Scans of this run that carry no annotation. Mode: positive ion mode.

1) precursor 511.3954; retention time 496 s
TALL (50-100%):
511.402
MEDIUM (15-50%):
125.098; 126.100; 132.101; 189.119; 196.164; 229.144; 231.207; 319.243; 319.702; 386.312; 453.328; 508.369; 509.365

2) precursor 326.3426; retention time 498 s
TALL (50-100%):
164.061; 171.107; 184.120; 200.172; 256.244; 257.263; 285.276; 324.247; 324.321

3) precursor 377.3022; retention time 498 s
TALL (50-100%):
375.295; 375.345; 377.299
MEDIUM (15-50%):
105.064; 169.087; 243.212; 277.208
SHORT (0-15%):
195.113; 218.108; 254.136; 265.211; 299.286; 333.343; 359.188

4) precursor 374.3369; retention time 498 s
TALL (50-100%):
374.335
SHORT (0-15%):
212.099; 231.121; 243.032; 277.918; 355.300; 372.164; 372.364

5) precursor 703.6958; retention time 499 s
TALL (50-100%):
352.352
MEDIUM (15-50%):
353.358; 365.139
SHORT (0-15%):
137.104; 161.079; 175.134; 261.110; 291.214; 354.359; 366.135; 417.216; 548.382; 651.351; 701.505

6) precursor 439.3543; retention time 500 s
TALL (50-100%):
159.110; 160.121; 163.109; 187.127; 187.148; 189.071; 193.103; 205.208; 422.327; 423.354; 437.289
MEDIUM (15-50%):
93.064; 113.095; 321.150

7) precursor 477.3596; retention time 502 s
TALL (50-100%):
477.355
SHORT (0-15%):
177.126; 179.179; 195.119; 233.088; 267.119; 359.327; 365.206; 413.350; 437.337; 439.284; 458.332; 475.327; 475.359

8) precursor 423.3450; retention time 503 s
TALL (50-100%):
134.093; 175.153; 177.137; 180.986; 187.154; 191.183; 217.208; 231.188; 245.227; 273.215; 293.117; 327.254; 349.284; 352.286

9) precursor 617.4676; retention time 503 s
TALL (50-100%):
617.472
MEDIUM (15-50%):
615.418; 615.457; 615.499
SHORT (0-15%):
183.136; 208.115; 227.237; 235.250; 270.183; 280.208; 317.168; 317.208; 614.421; 615.277

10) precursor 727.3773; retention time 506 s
TALL (50-100%):
337.105
SHORT (0-15%):
169.077; 231.118; 338.117; 411.361; 499.331; 500.134; 568.498; 708.542; 724.416; 724.529; 725.350; 725.422; 725.515

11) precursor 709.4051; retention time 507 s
TALL (50-100%):
707.392; 709.409
MEDIUM (15-50%):
365.133; 366.136
SHORT (0-15%):
289.191; 337.099; 426.287; 579.262; 580.285; 651.306; 653.344; 706.543; 707.487; 707.556

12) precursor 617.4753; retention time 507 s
TALL (50-100%):
617.469
MEDIUM (15-50%):
319.204
SHORT (0-15%):
319.229; 320.232; 335.213; 336.208; 337.219; 599.446; 600.458; 614.391; 614.447; 615.397; 615.432; 615.477

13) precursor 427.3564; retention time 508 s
TALL (50-100%):
427.351
MEDIUM (15-50%):
425.387
SHORT (0-15%):
121.085; 139.143; 189.130; 194.137; 203.117; 270.172; 271.212; 313.250; 407.337; 409.322; 411.341; 425.349

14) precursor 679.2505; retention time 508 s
TALL (50-100%):
337.103; 365.136
MEDIUM (15-50%):
338.105; 366.138
SHORT (0-15%):
87.045; 176.141; 202.106; 265.159; 303.205; 338.061; 367.130; 676.463; 676.522; 677.468

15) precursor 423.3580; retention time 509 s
TALL (50-100%):
109.103; 135.118; 177.166; 195.182; 217.197; 283.237; 287.234; 313.231; 367.185; 421.354
MEDIUM (15-50%):
177.102; 239.158; 285.225; 421.389

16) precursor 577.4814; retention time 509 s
TALL (50-100%):
189.114; 277.212; 295.228; 337.107; 575.378; 575.422; 575.484; 577.473
MEDIUM (15-50%):
139.110; 173.117; 265.251; 279.212; 280.235; 366.140

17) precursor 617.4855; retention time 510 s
TALL (50-100%):
615.467
MEDIUM (15-50%):
319.227; 335.219
SHORT (0-15%):
175.154; 189.149; 233.079; 289.245; 297.241; 320.225; 367.154; 411.364; 413.384; 599.462; 614.459

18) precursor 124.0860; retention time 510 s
TALL (50-100%):
124.088
SHORT (0-15%):
103.076

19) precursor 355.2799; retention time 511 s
TALL (50-100%):
355.277
SHORT (0-15%):
97.098; 133.990; 162.129; 202.160; 222.012; 245.190; 253.175; 267.277; 268.227; 279.206

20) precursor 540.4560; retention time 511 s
TALL (50-100%):
540.454
MEDIUM (15-50%):
523.429
SHORT (0-15%):
133.098; 162.097; 231.125; 282.239; 283.192; 285.182; 287.057; 295.172; 423.302; 520.198; 522.447; 538.521

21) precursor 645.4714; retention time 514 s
TALL (50-100%):
645.469
MEDIUM (15-50%):
643.451
SHORT (0-15%):
99.082; 181.153; 183.110; 253.184; 261.111; 264.276; 277.220; 289.139; 335.210; 642.457; 643.415; 643.496

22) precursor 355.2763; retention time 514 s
TALL (50-100%):
355.280
MEDIUM (15-50%):
353.349
SHORT (0-15%):
161.137; 222.010; 251.243; 284.175; 303.155; 336.189; 352.277

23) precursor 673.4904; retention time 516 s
TALL (50-100%):
671.487; 673.497
SHORT (0-15%):
95.084; 117.096; 175.130; 215.138; 227.121; 319.221; 326.208; 337.250; 375.238; 653.478; 670.473; 671.402

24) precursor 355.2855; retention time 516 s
TALL (50-100%):
139.151; 167.105; 250.222; 295.233; 336.273; 336.328; 353.364
MEDIUM (15-50%):
137.136

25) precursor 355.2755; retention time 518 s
TALL (50-100%):
186.181; 222.047; 234.236; 261.190; 280.144; 339.338; 353.360
MEDIUM (15-50%):
312.955; 353.336

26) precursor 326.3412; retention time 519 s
TALL (50-100%):
326.338
SHORT (0-15%):
153.123; 171.173; 175.093; 185.113; 228.234; 241.180; 244.194; 265.101; 268.753; 269.129; 284.284; 307.265; 324.301

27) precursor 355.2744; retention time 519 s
TALL (50-100%):
113.135; 222.045; 291.213; 353.249; 353.354
MEDIUM (15-50%):
219.177; 267.157; 336.351; 353.280; 353.317

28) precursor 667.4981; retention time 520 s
TALL (50-100%):
423.360
MEDIUM (15-50%):
369.257
SHORT (0-15%):
96.059; 109.096; 172.122; 227.115; 245.147; 266.213; 424.334; 424.378; 650.502; 665.432; 665.493; 665.547

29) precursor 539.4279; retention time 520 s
TALL (50-100%):
539.424
MEDIUM (15-50%):
282.253; 537.396; 537.467
SHORT (0-15%):
99.042; 105.067; 189.118; 245.182; 247.163; 282.278; 285.233; 339.282; 536.408; 536.443

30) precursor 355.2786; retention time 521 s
TALL (50-100%):
355.279
SHORT (0-15%):
81.062; 97.094; 125.136; 129.125; 147.119; 163.086; 183.076; 205.156; 222.048; 287.019; 313.271; 313.306; 353.339

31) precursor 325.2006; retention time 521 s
TALL (50-100%):
112.122; 167.110; 256.253; 263.251; 283.255; 291.261; 305.206

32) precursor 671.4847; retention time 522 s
TALL (50-100%):
671.479
MEDIUM (15-50%):
668.506
SHORT (0-15%):
97.102; 233.076; 267.261; 279.217; 303.202; 319.218; 369.190; 423.356; 654.548; 669.417; 669.448; 669.519

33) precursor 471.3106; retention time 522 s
TALL (50-100%):
471.316
MEDIUM (15-50%):
297.278; 469.367
SHORT (0-15%):
111.121; 132.097; 152.093; 163.064; 165.166; 237.159; 428.403; 453.008; 453.278; 453.469; 469.329

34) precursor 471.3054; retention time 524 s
TALL (50-100%):
471.307
MEDIUM (15-50%):
190.142; 213.121; 213.137; 215.094; 223.250; 261.100; 277.211; 367.316; 411.296; 411.391; 423.357; 435.411; 455.395

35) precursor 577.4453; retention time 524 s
TALL (50-100%):
295.224; 365.136; 575.408
MEDIUM (15-50%):
109.097; 123.120; 161.116; 195.139; 199.147; 241.178; 319.176; 338.109; 365.110; 559.413; 574.434

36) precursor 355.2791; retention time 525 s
TALL (50-100%):
355.275
SHORT (0-15%):
139.150; 143.087; 222.030; 335.195; 353.257; 353.345

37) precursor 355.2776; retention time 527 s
TALL (50-100%):
355.282
MEDIUM (15-50%):
284.276
SHORT (0-15%):
97.095; 160.121; 310.201; 314.236

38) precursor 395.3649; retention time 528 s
TALL (50-100%):
393.327; 395.365
MEDIUM (15-50%):
81.074; 85.098; 95.081; 97.055; 133.103; 145.102; 165.172; 177.144; 197.115; 241.208; 267.198; 378.317

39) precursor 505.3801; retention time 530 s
TALL (50-100%):
505.374
MEDIUM (15-50%):
81.071; 99.042; 224.159; 271.221; 427.342; 503.356
SHORT (0-15%):
133.079; 167.095; 241.196; 245.229; 251.197; 348.196; 485.366

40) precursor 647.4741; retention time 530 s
TALL (50-100%):
337.097; 647.473
MEDIUM (15-50%):
275.196; 279.227; 353.265; 645.468
SHORT (0-15%):
180.174; 291.195; 293.202; 338.275; 365.214; 389.226; 521.357; 629.479

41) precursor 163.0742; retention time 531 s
TALL (50-100%):
163.072
SHORT (0-15%):
105.029

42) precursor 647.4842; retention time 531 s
TALL (50-100%):
337.099; 647.483
MEDIUM (15-50%):
391.226; 645.432
SHORT (0-15%):
114.090; 211.129; 227.184; 291.202; 293.211; 337.026; 615.500; 629.491; 644.481; 644.510

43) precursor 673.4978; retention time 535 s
TALL (50-100%):
673.498
MEDIUM (15-50%):
671.490
SHORT (0-15%):
227.123; 227.192; 261.108; 279.240; 289.182; 309.232; 335.216; 357.256; 375.248; 377.299; 391.248; 395.287

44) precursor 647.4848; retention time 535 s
TALL (50-100%):
337.099; 647.481
MEDIUM (15-50%):
645.465
SHORT (0-15%):
197.115; 197.136; 273.177; 283.262; 313.261; 315.292; 329.224; 333.299; 365.228; 391.236; 445.341

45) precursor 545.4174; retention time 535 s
TALL (50-100%):
545.411
MEDIUM (15-50%):
177.132; 189.159; 193.114; 234.077; 235.079; 261.103; 261.150; 297.264; 317.207; 337.059; 385.260; 498.411; 526.392

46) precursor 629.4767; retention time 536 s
TALL (50-100%):
627.471; 629.471
MEDIUM (15-50%):
120.091; 123.079; 152.090; 203.114; 227.071; 313.267; 333.303; 411.318; 411.366; 423.360; 493.392; 626.484

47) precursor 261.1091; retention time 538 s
TALL (50-100%):
261.111
MEDIUM (15-50%):
261.070
SHORT (0-15%):
260.124; 261.328

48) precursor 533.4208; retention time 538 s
TALL (50-100%):
85.078; 97.102; 119.047; 149.139; 159.107; 176.939; 185.079; 189.177; 216.189; 269.185; 278.238; 281.256; 531.326; 531.379

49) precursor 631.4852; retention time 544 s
TALL (50-100%):
351.255; 628.462; 629.466
MEDIUM (15-50%):
121.105; 155.098; 164.067; 277.215; 292.205; 333.288; 343.207; 613.452; 614.493; 627.480; 628.502

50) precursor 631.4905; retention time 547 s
TALL (50-100%):
277.206; 629.468
MEDIUM (15-50%):
211.104; 231.147; 265.235; 289.164; 337.271; 345.199; 351.243; 527.202; 596.434; 613.454; 613.493; 629.416

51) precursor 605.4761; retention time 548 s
TALL (50-100%):
605.472
MEDIUM (15-50%):
365.130; 603.454
SHORT (0-15%):
194.168; 237.199; 277.216; 289.127; 313.271; 318.175; 319.174; 339.282; 365.093; 589.467; 602.452

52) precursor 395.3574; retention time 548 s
TALL (50-100%):
81.045; 85.107; 91.054; 95.082; 97.095; 109.043; 109.101; 145.089; 173.123; 187.151; 199.151; 337.081; 379.367; 393.364

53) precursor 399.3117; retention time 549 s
TALL (50-100%):
399.316
MEDIUM (15-50%):
97.104; 111.119; 335.243; 397.350; 397.391
SHORT (0-15%):
115.967; 173.130; 215.183; 244.163; 249.750; 259.215; 301.262; 379.255

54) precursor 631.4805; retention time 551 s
TALL (50-100%):
631.487
MEDIUM (15-50%):
629.473
SHORT (0-15%):
213.179; 229.144; 277.106; 295.268; 311.256; 317.180; 318.203; 337.274; 614.503; 615.486; 628.494; 629.389

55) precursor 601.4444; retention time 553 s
TALL (50-100%):
317.165; 411.353; 599.461
MEDIUM (15-50%):
151.028; 318.183; 319.206; 319.227; 365.133; 412.362; 413.338; 413.358; 587.482; 598.476; 599.412

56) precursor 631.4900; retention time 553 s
TALL (50-100%):
629.471
SHORT (0-15%):
183.135; 195.150; 227.211; 275.197; 297.241; 319.224; 327.209; 337.286; 340.297; 351.266; 411.363; 613.475; 616.490

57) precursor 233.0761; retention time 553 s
TALL (50-100%):
233.079
SHORT (0-15%):
215.149

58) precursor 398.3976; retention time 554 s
TALL (50-100%):
398.396
SHORT (0-15%):
84.039; 151.117; 159.103; 160.118; 175.148; 191.112; 199.080; 205.025; 276.273; 329.286; 355.391; 379.376; 396.373

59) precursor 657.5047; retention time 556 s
TALL (50-100%):
657.499
MEDIUM (15-50%):
655.488
SHORT (0-15%):
196.207; 280.260; 319.222; 321.266; 323.257; 339.290; 347.256; 375.248; 379.282; 654.470; 654.547; 655.403

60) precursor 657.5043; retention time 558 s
TALL (50-100%):
657.509
MEDIUM (15-50%):
655.505
SHORT (0-15%):
143.100; 151.102; 210.205; 281.246; 283.263; 291.220; 319.224; 340.121; 345.206; 375.258; 654.534; 655.344

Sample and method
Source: Homo sapiens
Mass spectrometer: maXis
Method: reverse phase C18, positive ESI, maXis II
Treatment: decomposition of donor body outdoors
Extract: 80% methanol
Material: skin swab
Clinical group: deceased
Project: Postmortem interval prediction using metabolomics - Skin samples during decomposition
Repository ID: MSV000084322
